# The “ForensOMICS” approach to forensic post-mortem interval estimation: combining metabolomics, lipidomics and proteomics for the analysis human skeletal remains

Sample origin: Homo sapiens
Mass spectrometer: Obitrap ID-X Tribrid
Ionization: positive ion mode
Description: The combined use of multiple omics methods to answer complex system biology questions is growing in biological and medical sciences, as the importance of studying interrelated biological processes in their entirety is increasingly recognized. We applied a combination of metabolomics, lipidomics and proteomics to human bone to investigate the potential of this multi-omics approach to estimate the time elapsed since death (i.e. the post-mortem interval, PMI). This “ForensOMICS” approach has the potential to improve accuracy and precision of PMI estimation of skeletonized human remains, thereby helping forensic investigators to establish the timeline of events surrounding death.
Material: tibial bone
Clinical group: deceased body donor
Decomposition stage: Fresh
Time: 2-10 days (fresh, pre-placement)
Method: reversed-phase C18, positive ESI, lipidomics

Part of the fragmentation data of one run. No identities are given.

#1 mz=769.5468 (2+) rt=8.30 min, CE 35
large (above 25% of base peak):
133.086; 173.460; 177.112
medium (5-25%):
147.355; 147.365; 221.138; 265.164; 309.191; 313.275; 341.342; 495.371; 734.600; 738.216; 769.553; 1124.806; 1133.607; 1169.851; 1212.869

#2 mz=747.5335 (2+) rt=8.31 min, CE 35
large (above 25% of base peak):
133.086; 173.458; 177.112; 221.138
medium (5-25%):
131.070; 146.094; 147.341; 147.351; 147.362; 341.341; 385.369; 664.662; 680.865; 826.274; 889.783; 1010.836; 1168.834; 1470.695

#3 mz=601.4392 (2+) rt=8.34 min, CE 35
large (above 25% of base peak):
133.086; 173.457; 177.112; 221.138
medium (5-25%):
117.091; 131.070; 134.089; 173.466; 178.115; 199.125; 243.151; 243.653; 283.175; 593.427; 724.443; 873.545; 877.660; 921.692

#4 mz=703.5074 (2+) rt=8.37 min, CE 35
large (above 25% of base peak):
133.086; 173.460; 177.112
medium (5-25%):
134.089; 147.353; 147.363; 184.073; 199.125; 221.138; 243.152; 265.165; 309.191; 341.342; 397.244; 695.495; 828.509; 1080.793; 1256.901

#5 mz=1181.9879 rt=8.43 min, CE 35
large (above 25% of base peak):
589.480; 615.495
small (below 5%):
615.555; 775.039

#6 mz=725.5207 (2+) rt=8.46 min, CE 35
large (above 25% of base peak):
133.086; 173.456; 173.466; 177.112; 691.585
medium (5-25%):
199.125; 221.138; 243.151; 285.242; 311.261; 385.369; 427.342; 453.358; 549.487; 717.006; 725.521; 1311.737; 1320.806

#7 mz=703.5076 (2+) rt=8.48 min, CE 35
large (above 25% of base peak):
133.086; 173.461; 177.112; 221.138
medium (5-25%):
161.117; 199.125; 265.164; 297.316; 309.191; 341.343; 385.369; 560.840; 828.514; 872.540; 899.548; 917.576; 1037.773; 1164.614

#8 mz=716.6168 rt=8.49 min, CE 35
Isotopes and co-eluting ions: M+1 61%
large (above 25% of base peak):
369.355
medium (5-25%):
95.086; 109.102; 135.118; 147.118; 161.133; 175.149
small (below 5%):
83.086; 89.060; 121.102; 133.087; 133.102; 149.133; 215.181; 243.212; 259.244; 369.327; 443.340

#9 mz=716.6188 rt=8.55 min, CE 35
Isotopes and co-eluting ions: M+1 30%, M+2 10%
large (above 25% of base peak):
369.355
medium (5-25%):
95.086; 135.118; 147.118; 161.134
small (below 5%):
89.060; 109.102; 121.102; 123.118; 133.087; 149.133; 175.149; 203.181; 215.181; 243.212; 259.244; 369.315; 369.327

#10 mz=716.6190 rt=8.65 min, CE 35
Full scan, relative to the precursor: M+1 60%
large (above 25% of base peak):
369.355
medium (5-25%):
95.086; 109.102; 135.118; 147.118; 161.133; 175.149
small (below 5%):
83.086; 89.060; 123.117; 133.102; 149.133; 189.165; 203.180; 215.181; 243.212; 259.244; 369.327

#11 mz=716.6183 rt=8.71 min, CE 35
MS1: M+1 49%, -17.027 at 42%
large (above 25% of base peak):
369.355
medium (5-25%):
89.060; 95.086; 109.102; 133.087; 135.118; 147.118; 161.134; 175.149
small (below 5%):
107.086; 121.102; 133.102; 149.134; 203.181; 215.181; 243.212; 259.244; 369.327

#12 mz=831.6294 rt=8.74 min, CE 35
large (above 25% of base peak):
184.073; 831.634
medium (5-25%):
255.120; 575.391
small (below 5%):
95.085; 109.101; 111.091; 125.000; 133.101; 294.338; 532.408; 540.392; 577.518; 603.463; 631.492; 652.339; 785.622; 796.652

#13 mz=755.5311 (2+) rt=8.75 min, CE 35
large (above 25% of base peak):
757.562
medium (5-25%):
173.462; 475.303; 483.367; 484.370; 603.533; 625.516; 722.599
small (below 5%):
133.086; 147.339; 147.349; 147.358; 155.031; 313.273; 314.277; 501.357; 552.508; 580.529

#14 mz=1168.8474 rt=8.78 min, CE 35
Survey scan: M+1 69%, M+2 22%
large (above 25% of base peak):
133.086; 177.112; 202.046; 221.139; 271.960; 345.772; 621.887; 1153.822
medium (5-25%):
115.971; 127.874; 129.072; 156.807; 170.105

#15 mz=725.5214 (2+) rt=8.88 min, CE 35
large (above 25% of base peak):
133.086; 173.456; 177.112
medium (5-25%):
131.070; 173.466; 175.096; 199.125; 221.138; 265.165; 339.290; 341.341; 385.368; 577.519; 604.537; 717.007; 916.571; 1004.619; 1124.821

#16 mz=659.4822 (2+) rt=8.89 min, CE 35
large (above 25% of base peak):
133.086; 173.455; 173.465; 177.112
medium (5-25%):
117.091; 134.089; 199.125; 221.138; 243.151; 265.164; 309.191; 341.342; 353.216; 385.368; 516.313; 650.968; 1036.766; 1037.778

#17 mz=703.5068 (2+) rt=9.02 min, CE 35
large (above 25% of base peak):
133.086; 173.463; 177.112; 221.138
medium (5-25%):
131.070; 173.454; 175.096; 178.116; 199.125; 265.165; 283.177; 341.342; 353.216; 385.369; 441.267; 468.944; 504.312; 1168.851

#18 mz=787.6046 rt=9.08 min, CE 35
large (above 25% of base peak):
184.073; 787.605
medium (5-25%):
86.096; 125.000
small (below 5%):
211.094; 505.351; 531.366

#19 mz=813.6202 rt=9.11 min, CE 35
large (above 25% of base peak):
184.073
medium (5-25%):
125.000; 813.621
small (below 5%):
104.107; 531.365

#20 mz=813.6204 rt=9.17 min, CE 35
large (above 25% of base peak):
184.073; 813.620
medium (5-25%):
125.000; 133.086
small (below 5%):
87.044; 89.060; 117.091; 177.112; 211.094; 221.138; 531.365; 531.405; 625.518

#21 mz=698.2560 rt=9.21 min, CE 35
large (above 25% of base peak):
369.355
medium (5-25%):
95.086; 109.102; 135.118; 147.118; 161.133; 175.149; 225.044; 239.097; 299.064
small (below 5%):
81.070; 149.133; 215.181; 221.086; 243.212; 277.218; 295.105; 369.125

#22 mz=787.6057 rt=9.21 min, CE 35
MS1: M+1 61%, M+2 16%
large (above 25% of base peak):
787.605
medium (5-25%):
184.073; 531.365
small (below 5%):
86.096; 95.085; 97.101; 125.000; 125.096; 189.112; 211.094; 221.154; 227.128; 505.350; 505.389; 531.405; 533.419; 577.518; 599.500

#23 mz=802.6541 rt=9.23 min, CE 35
large (above 25% of base peak):
184.073; 503.374
medium (5-25%):
125.000; 165.091; 185.077; 339.290; 393.302; 603.535
small (below 5%):
95.086; 109.101; 121.101; 123.080; 137.096; 183.101; 239.128; 247.242; 265.253; 529.391

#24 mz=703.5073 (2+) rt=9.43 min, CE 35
large (above 25% of base peak):
133.086; 173.462; 177.112; 221.138
medium (5-25%):
173.453; 199.125; 229.651; 265.164; 309.190; 341.341; 385.368; 397.244; 694.991; 828.511; 1004.614; 1168.841; 1212.865; 1281.751

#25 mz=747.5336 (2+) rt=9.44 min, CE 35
large (above 25% of base peak):
133.086; 173.459; 177.112; 221.138
medium (5-25%):
131.070; 134.089; 199.125; 265.163; 283.175; 341.342; 385.367; 399.256; 747.530; 894.963; 970.698; 1168.844; 1213.878; 1475.565

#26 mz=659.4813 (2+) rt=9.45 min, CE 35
large (above 25% of base peak):
133.086; 173.458; 177.112; 221.138
medium (5-25%):
117.091; 131.070; 147.350; 147.361; 147.380; 199.125; 309.191; 341.342; 642.488; 651.471; 723.435; 872.545; 1080.792; 1081.804

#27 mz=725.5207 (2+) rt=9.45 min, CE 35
large (above 25% of base peak):
133.086; 173.457; 177.112
medium (5-25%):
131.070; 134.089; 173.466; 199.125; 221.138; 265.165; 283.174; 341.341; 353.215; 385.369; 591.366; 717.509; 725.523; 1168.845; 1213.872

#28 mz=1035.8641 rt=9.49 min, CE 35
large (above 25% of base peak):
120.996; 141.941; 141.948; 187.851; 200.941; 223.946; 277.267; 286.060; 553.707; 697.442; 722.791; 728.148; 769.344; 835.058; 930.544

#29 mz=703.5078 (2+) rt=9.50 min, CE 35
large (above 25% of base peak):
133.086; 173.457; 177.112; 221.138
medium (5-25%):
131.070; 173.467; 199.124; 283.175; 297.315; 309.190; 341.341; 397.244; 686.512; 873.549; 960.590; 1004.618; 1125.830; 1169.849

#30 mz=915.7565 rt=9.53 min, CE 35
large (above 25% of base peak):
93.070; 95.085; 109.101; 131.086; 133.101; 289.178; 339.289; 524.474; 525.477; 535.961; 572.361; 603.534; 604.536; 615.496; 616.505; 725.490; 855.670; 910.148

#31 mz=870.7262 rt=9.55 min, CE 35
large (above 25% of base peak):
95.085; 184.073; 339.290; 523.472; 543.405; 577.519; 578.522; 588.471; 614.483
medium (5-25%):
107.085; 109.101; 119.085; 277.874; 382.227; 551.505; 601.519; 603.535; 613.484

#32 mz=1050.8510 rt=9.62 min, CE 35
large (above 25% of base peak):
104.063; 109.101; 114.837; 121.101; 152.905; 163.082; 170.086; 172.863; 185.926; 311.294; 336.142; 456.156; 506.229; 521.409; 577.517; 603.534; 891.681; 962.426

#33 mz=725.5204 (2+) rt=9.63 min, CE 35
large (above 25% of base peak):
133.086; 177.112
medium (5-25%):
147.359; 173.454; 173.463; 207.639; 221.138; 243.151; 265.164; 309.190; 341.342; 353.217; 385.368; 725.521; 960.595; 1124.820; 1212.881; 1256.904

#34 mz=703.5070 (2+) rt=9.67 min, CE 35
large (above 25% of base peak):
133.086; 173.463; 177.112
medium (5-25%):
147.349; 147.359; 147.369; 173.454; 175.097; 221.138; 243.152; 341.342; 353.217; 385.367; 767.463; 828.517; 872.540; 916.566; 1080.807

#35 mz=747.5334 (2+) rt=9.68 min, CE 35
large (above 25% of base peak):
133.086; 173.458; 177.112; 221.138
medium (5-25%):
131.070; 199.126; 229.652; 243.151; 265.164; 341.341; 353.217; 385.368; 739.522; 747.535; 1213.877; 1256.899; 1257.897; 1301.939

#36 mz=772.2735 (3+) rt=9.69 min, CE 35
large (above 25% of base peak):
173.463; 221.084; 225.043; 239.095; 295.103; 299.062; 369.123; 755.587
medium (5-25%):
167.055; 173.453; 177.112; 227.022; 281.051; 341.342; 355.070; 385.368; 471.368; 579.534

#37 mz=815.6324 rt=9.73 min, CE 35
large (above 25% of base peak):
184.073
medium (5-25%):
125.000
small (below 5%):
559.437; 815.636

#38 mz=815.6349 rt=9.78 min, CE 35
large (above 25% of base peak):
184.073; 815.642
medium (5-25%):
125.000; 277.216; 559.436
small (below 5%):
95.085; 98.984; 161.132; 179.143; 221.153; 521.457; 531.366; 533.420; 561.450; 577.520; 587.465; 615.498

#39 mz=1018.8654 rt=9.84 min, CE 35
large (above 25% of base peak):
107.085; 115.848; 133.086; 169.137; 182.821; 190.023; 268.760; 422.028; 572.697; 603.536; 748.219; 883.701; 951.723; 959.727

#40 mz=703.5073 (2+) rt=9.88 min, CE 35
large (above 25% of base peak):
133.086; 173.459; 177.112; 221.138; 335.219
medium (5-25%):
131.070; 152.651; 157.189; 175.422; 199.125; 309.191; 341.342; 385.370; 440.158; 983.721; 1080.794
small (below 5%):
142.808

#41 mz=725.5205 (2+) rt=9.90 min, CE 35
large (above 25% of base peak):
133.086; 173.456; 177.112; 221.138
medium (5-25%):
147.342; 147.352; 147.363; 147.374; 173.465; 175.096; 199.125; 294.361; 341.342; 397.245; 458.958; 741.932; 1033.398; 1080.783

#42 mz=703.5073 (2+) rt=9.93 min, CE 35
large (above 25% of base peak):
133.086; 147.359; 173.457; 177.112
medium (5-25%):
147.340; 147.349; 147.369; 173.466; 199.125; 221.138; 229.651; 341.343; 387.739; 397.245; 549.445; 695.496; 812.705; 827.230

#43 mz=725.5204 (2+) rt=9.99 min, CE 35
large (above 25% of base peak):
133.086; 173.462; 177.112
medium (5-25%):
131.070; 173.453; 199.126; 221.138; 309.191; 341.342; 353.218; 385.369; 397.243; 725.518; 872.539; 916.566; 1168.846; 1169.853; 1257.912

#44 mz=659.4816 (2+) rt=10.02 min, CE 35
large (above 25% of base peak):
133.086; 173.456; 173.465; 177.112
medium (5-25%):
117.091; 124.080; 175.096; 199.125; 221.138; 309.192; 312.266; 353.218; 397.576; 434.107; 723.438; 903.958; 948.716; 1080.799

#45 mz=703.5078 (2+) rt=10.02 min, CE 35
large (above 25% of base peak):
133.086; 173.460; 177.112; 221.138
medium (5-25%):
147.341; 147.350; 147.360; 147.370; 147.380; 155.098; 199.125; 309.190; 341.341; 353.216; 385.368; 695.498; 943.573; 1124.821

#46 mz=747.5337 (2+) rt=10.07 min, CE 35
large (above 25% of base peak):
133.086; 173.458; 177.112
medium (5-25%):
155.769; 173.467; 175.096; 214.299; 221.138; 297.315; 309.191; 312.157; 334.380; 341.342; 361.716; 409.409; 426.409; 847.403; 1402.335

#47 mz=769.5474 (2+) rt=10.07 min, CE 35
large (above 25% of base peak):
133.086; 173.455; 173.464; 177.112
medium (5-25%):
199.125; 201.982; 221.138; 341.341; 353.217; 385.368; 467.374; 468.377; 496.408; 580.539; 769.548; 916.566; 1301.921; 1356.378

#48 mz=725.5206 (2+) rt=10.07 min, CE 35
large (above 25% of base peak):
133.086; 147.354; 173.461; 177.112; 221.138
medium (5-25%):
147.344; 147.364; 147.373; 175.096; 199.124; 265.165; 341.341; 385.368; 811.492; 948.236; 1036.762; 1257.900; 1360.056

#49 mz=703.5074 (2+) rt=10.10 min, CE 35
large (above 25% of base peak):
133.086; 173.461; 177.112
medium (5-25%):
134.089; 147.349; 147.359; 199.125; 221.138; 265.164; 341.342; 872.539; 916.570; 917.570; 948.718; 960.590; 1080.804; 1124.820; 1168.847

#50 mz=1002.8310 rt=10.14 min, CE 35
large (above 25% of base peak):
113.071; 116.107; 167.978; 185.117; 210.127; 210.202; 388.884; 391.932; 572.405; 575.501; 601.522; 603.540; 605.548; 615.503; 649.176; 722.173; 749.813; 925.711

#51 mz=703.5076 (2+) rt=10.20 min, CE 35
large (above 25% of base peak):
133.086; 173.461; 177.112
medium (5-25%):
131.070; 134.089; 147.337; 147.346; 147.357; 147.367; 175.096; 199.125; 221.138; 385.368; 686.514; 703.511; 1080.800; 1081.802; 1124.811

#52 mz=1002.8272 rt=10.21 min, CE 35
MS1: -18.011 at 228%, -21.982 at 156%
large (above 25% of base peak):
109.101; 111.091; 111.149; 153.890; 245.969; 257.987; 274.181; 277.710; 575.502; 577.519; 589.481; 603.533; 615.495; 866.694; 925.711

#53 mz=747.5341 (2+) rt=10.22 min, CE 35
large (above 25% of base peak):
133.086; 173.460; 177.112; 221.138
medium (5-25%):
199.125; 239.149; 309.191; 341.342; 353.217; 385.368; 397.242; 460.393; 747.539; 828.511; 1080.797; 1213.875; 1301.929; 1345.948

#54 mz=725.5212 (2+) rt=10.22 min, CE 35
large (above 25% of base peak):
133.086; 173.462; 177.112
medium (5-25%):
131.070; 147.357; 147.368; 199.125; 221.138; 243.151; 251.665; 309.191; 341.342; 353.217; 385.368; 725.519; 1004.615; 1212.877; 1257.904

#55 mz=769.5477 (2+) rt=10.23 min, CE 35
large (above 25% of base peak):
133.086; 173.460; 177.112
medium (5-25%):
147.353; 147.363; 199.125; 221.138; 229.651; 243.151; 309.191; 341.342; 385.368; 761.530; 769.544; 1004.622; 1049.655; 1213.880; 1301.932

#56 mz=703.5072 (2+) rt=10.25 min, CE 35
large (above 25% of base peak):
133.086; 173.457; 173.466; 177.112
medium (5-25%):
131.069; 174.763; 221.138; 265.164; 309.190; 353.218; 385.367; 570.026; 694.992; 703.504; 784.488; 872.538; 931.014; 990.182

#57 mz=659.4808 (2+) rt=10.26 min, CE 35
large (above 25% of base peak):
133.086; 173.458; 177.112
medium (5-25%):
117.091; 199.125; 221.138; 280.874; 320.298; 327.200; 341.342; 471.113; 485.819; 502.314; 569.669; 651.472; 740.467; 857.576; 953.971

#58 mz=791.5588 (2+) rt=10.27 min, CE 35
large (above 25% of base peak):
133.086; 177.112; 221.138
medium (5-25%):
134.089; 147.349; 147.360; 173.455; 173.464; 199.125; 221.641; 243.152; 265.164; 341.341; 493.388; 783.048; 791.562; 960.589; 1049.644

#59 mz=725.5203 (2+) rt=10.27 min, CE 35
large (above 25% of base peak):
133.086; 173.461; 177.112; 221.138
medium (5-25%):
131.070; 134.089; 199.125; 221.640; 229.652; 265.164; 341.342; 717.506; 725.522; 829.518; 1037.767; 1081.793; 1124.832; 1212.874

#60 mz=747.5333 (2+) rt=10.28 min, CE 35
large (above 25% of base peak):
133.086; 173.458; 177.112; 221.138
medium (5-25%):
131.070; 147.334; 147.342; 147.353; 147.364; 147.373; 199.125; 341.342; 385.367; 698.838; 739.523; 747.539; 1005.188; 1205.075

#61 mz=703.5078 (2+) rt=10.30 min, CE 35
large (above 25% of base peak):
133.086; 173.462; 177.112; 221.138
medium (5-25%):
131.070; 173.453; 199.125; 243.151; 265.164; 341.341; 342.345; 385.368; 695.499; 828.516; 872.542; 1124.814; 1125.829; 1168.853

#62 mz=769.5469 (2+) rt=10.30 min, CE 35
large (above 25% of base peak):
133.086; 173.458; 177.112; 221.138
medium (5-25%):
199.125; 221.639; 309.191; 341.341; 353.218; 385.368; 397.243; 761.532; 769.542; 917.565; 960.590; 1004.625; 1125.832; 1256.896

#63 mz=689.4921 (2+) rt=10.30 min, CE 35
large (above 25% of base peak):
133.086; 173.460; 177.112; 221.138
medium (5-25%):
131.070; 199.125; 243.151; 251.664; 309.190; 313.310; 353.217; 357.336; 397.244; 441.269; 568.854; 872.530; 916.571; 1140.818

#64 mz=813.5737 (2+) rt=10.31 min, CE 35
large (above 25% of base peak):
173.456; 177.112; 221.138; 341.342; 385.368; 813.572
medium (5-25%):
147.358; 173.465; 184.073; 199.125; 265.164; 353.217; 522.460; 524.474; 778.665; 1256.903; 1257.916; 1301.927

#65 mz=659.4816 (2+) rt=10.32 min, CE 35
large (above 25% of base peak):
133.086; 173.459; 177.112; 221.138
medium (5-25%):
117.091; 131.070; 178.115; 199.125; 341.342; 354.220; 385.369; 434.680; 740.463; 828.510; 855.511; 1019.752; 1080.793; 1181.786

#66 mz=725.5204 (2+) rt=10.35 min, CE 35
large (above 25% of base peak):
133.086; 173.462; 177.112; 221.138
medium (5-25%):
175.097; 199.125; 229.651; 309.191; 341.342; 353.216; 385.368; 397.242; 621.812; 725.518; 800.236; 960.596; 1021.587; 1092.666

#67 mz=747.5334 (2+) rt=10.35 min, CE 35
large (above 25% of base peak):
133.086; 173.462; 177.112
medium (5-25%):
131.070; 134.089; 173.453; 199.125; 221.138; 283.174; 309.191; 341.342; 353.217; 397.243; 579.486; 747.538; 960.595; 1169.854; 1256.896

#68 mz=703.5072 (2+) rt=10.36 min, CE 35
large (above 25% of base peak):
133.086; 173.462; 177.112
medium (5-25%):
173.453; 175.097; 199.125; 221.138; 243.152; 265.166; 309.189; 341.342; 703.503; 767.468; 872.544; 899.544; 916.558; 960.590; 1257.893

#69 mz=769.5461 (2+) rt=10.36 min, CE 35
large (above 25% of base peak):
133.086; 177.112; 221.138
medium (5-25%):
131.070; 147.350; 147.360; 147.369; 173.455; 173.464; 175.097; 243.151; 309.190; 341.342; 353.216; 385.368; 761.531; 769.546; 1004.614

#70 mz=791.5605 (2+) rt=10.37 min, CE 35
large (above 25% of base peak):
133.086; 147.360; 173.458; 177.112; 221.138
medium (5-25%):
147.340; 147.350; 147.370; 177.120; 199.125; 243.151; 265.164; 341.341; 493.388; 783.043; 783.551; 1169.839; 1389.974

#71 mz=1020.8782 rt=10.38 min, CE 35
large (above 25% of base peak):
116.107; 213.757; 243.084; 263.991; 273.199; 277.215; 333.995; 345.014; 493.388; 522.422; 526.975; 577.520; 585.815; 605.547; 659.341; 849.654; 869.723; 886.710

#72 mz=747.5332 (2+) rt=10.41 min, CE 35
large (above 25% of base peak):
133.086; 173.458; 177.112; 221.138
medium (5-25%):
175.096; 199.125; 265.164; 341.341; 353.218; 385.369; 730.539; 739.517; 747.535; 1092.674; 1125.828; 1136.701; 1301.925; 1488.367

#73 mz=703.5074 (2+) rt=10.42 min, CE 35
large (above 25% of base peak):
133.086; 173.464; 177.112; 221.138
medium (5-25%):
147.342; 147.352; 147.361; 173.454; 199.125; 229.652; 265.165; 309.190; 341.342; 353.218; 385.367; 695.495; 784.490; 960.595

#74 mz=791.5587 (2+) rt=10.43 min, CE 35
large (above 25% of base peak):
133.086; 173.462; 177.112
medium (5-25%):
134.089; 178.116; 221.138; 243.150; 265.165; 293.964; 299.778; 341.341; 353.217; 354.585; 385.370; 760.727; 783.044; 1048.648; 1169.853
